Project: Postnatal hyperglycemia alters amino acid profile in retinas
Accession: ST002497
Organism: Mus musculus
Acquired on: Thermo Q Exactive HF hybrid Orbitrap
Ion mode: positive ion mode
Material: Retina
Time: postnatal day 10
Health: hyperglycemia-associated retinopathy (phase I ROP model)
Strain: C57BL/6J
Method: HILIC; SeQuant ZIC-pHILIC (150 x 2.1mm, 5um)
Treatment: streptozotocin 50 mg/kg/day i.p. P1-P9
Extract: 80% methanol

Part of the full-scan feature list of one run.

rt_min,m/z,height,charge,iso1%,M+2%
2.59,329.2468,7.8e4,-,-,-
2.59,320.2429,7.4e4,-,-,-
2.59,528.4107,7.4e4,-,-,-
2.59,692.5227,5.9e4,-,-,-
2.59,384.3833,5.6e4,-,-,-
2.59,321.2059,5.6e4,-,-,-
2.59,348.2740,5.4e4,-,-,-
2.59,440.3580,5.4e4,-,-,-
2.59,241.1544,5.4e4,-,-,-
2.59,336.3257,4.9e4,-,-,-
2.59,477.2967,4.6e4,-,-,-
2.59,90.0555,4.2e4,-,-,-
2.62,282.2788,1.7e5,-,-,-
2.62,418.2431,1.4e5,-,-,-
2.62,655.6350,1.3e5,1,56,-
2.62,348.2892,1.2e5,-,-,-
2.62,320.2583,1.0e5,-,-,-
2.62,325.2008,9.1e4,-,-,-
2.62,386.1960,7.5e4,-,-,-
2.62,312.2320,6.3e4,-,-,-
2.62,572.4368,5.7e4,-,-,-
2.62,371.2480,5.6e4,-,-,-
2.62,484.3841,5.6e4,-,-,-
2.62,415.2110,5.4e4,-,-,-
2.62,451.1644,4.2e4,-,-,-
2.62,83.0747,4.2e4,-,-,-
2.65,279.1588,2.5e5,-,-,-
2.65,404.0621,1.7e5,1,28,-
2.65,295.2266,1.6e5,-,-,-
2.65,299.2578,1.1e5,-,-,-
2.65,277.7113,1.1e5,2,44,-
2.65,288.2530,9.7e4,-,-,-
2.65,297.2422,8.5e4,-,-,-
2.65,190.0497,7.2e4,-,-,-
2.65,270.2787,6.6e4,-,-,-
2.65,297.1694,4.9e4,-,-,-
2.68,272.2005,3.9e5,1,19,-
2.68,328.2143,3.7e5,1,17,-
2.68,149.0232,3.5e5,-,-,-
2.68,293.1906,2.8e5,2,39,-
2.68,294.2062,2.7e5,1,19,-
2.68,327.0079,2.4e5,-,-,-
2.68,221.1171,2.4e5,-,-,-
2.68,329.0047,2.2e5,-,-,-
2.68,286.2373,1.9e5,-,-,-
2.68,129.0547,1.7e5,-,-,-
2.68,277.2159,1.7e5,-,-,-
2.68,369.1693,1.6e5,-,-,-
2.68,161.0960,1.5e5,-,-,-
2.68,271.2264,1.4e5,-,-,-
2.68,306.2788,1.2e5,-,-,-
2.68,338.1958,1.1e5,-,-,-
2.68,331.0016,9.4e4,-,-,-
2.68,83.0498,7.5e4,-,-,-
2.68,241.1795,6.7e4,-,-,-
2.68,343.1986,6.4e4,-,-,-
2.68,293.1744,6.1e4,-,-,-
2.68,280.2633,5.4e4,-,-,-
2.68,155.1429,5.3e4,-,-,-
2.68,285.1329,5.2e4,-,-,-
2.68,298.2739,4.8e4,-,-,-
2.68,330.2633,4.3e4,-,-,-
2.71,277.1795,3.4e5,1,20,-
2.71,508.1803,3.3e5,1,25,-
2.71,500.3792,3.1e5,1,28,-
2.71,432.2377,2.5e5,1,28,-
2.71,731.6063,2.5e5,-,-,-
2.71,328.2480,2.2e5,-,-,-
2.71,295.1901,2.2e5,-,-,-
2.71,328.4262,2.2e5,-,-,-
2.71,413.1762,2.1e5,-,-,-
2.71,276.2166,1.8e5,-,-,-
2.71,159.0651,1.7e5,-,-,-
2.71,147.0651,1.7e5,-,-,-
2.71,416.2274,1.6e5,-,-,-
2.71,326.1959,1.5e5,-,-,-
2.71,91.0548,1.4e5,-,-,-
2.71,286.2738,1.3e5,-,-,-
2.71,203.1065,1.2e5,-,-,-
2.71,262.1434,1.1e5,-,-,-
2.71,177.0545,1.1e5,-,-,-
2.71,265.1479,1.1e5,-,-,-
2.71,314.1957,1.0e5,-,-,-
2.71,119.0494,9.4e4,-,-,-
2.71,627.6037,8.8e4,-,-,-
2.71,316.1363,8.7e4,-,-,-
2.71,312.2167,8.5e4,-,-,-
2.71,266.1383,8.4e4,-,-,-
2.71,237.1120,8.3e4,-,-,-
2.71,570.2823,8.0e4,-,-,-
2.71,326.1783,8.0e4,-,-,-
2.71,790.3802,7.8e4,-,-,-
2.71,256.2631,7.5e4,-,-,-
2.71,332.2791,7.3e4,-,-,-
2.71,322.0776,7.3e4,-,-,-
2.71,165.0546,6.9e4,-,-,-
2.71,508.2225,6.6e4,-,-,-
2.71,303.2314,6.5e4,-,-,-
2.71,272.2216,6.4e4,-,-,-
2.71,316.2842,6.2e4,-,-,-
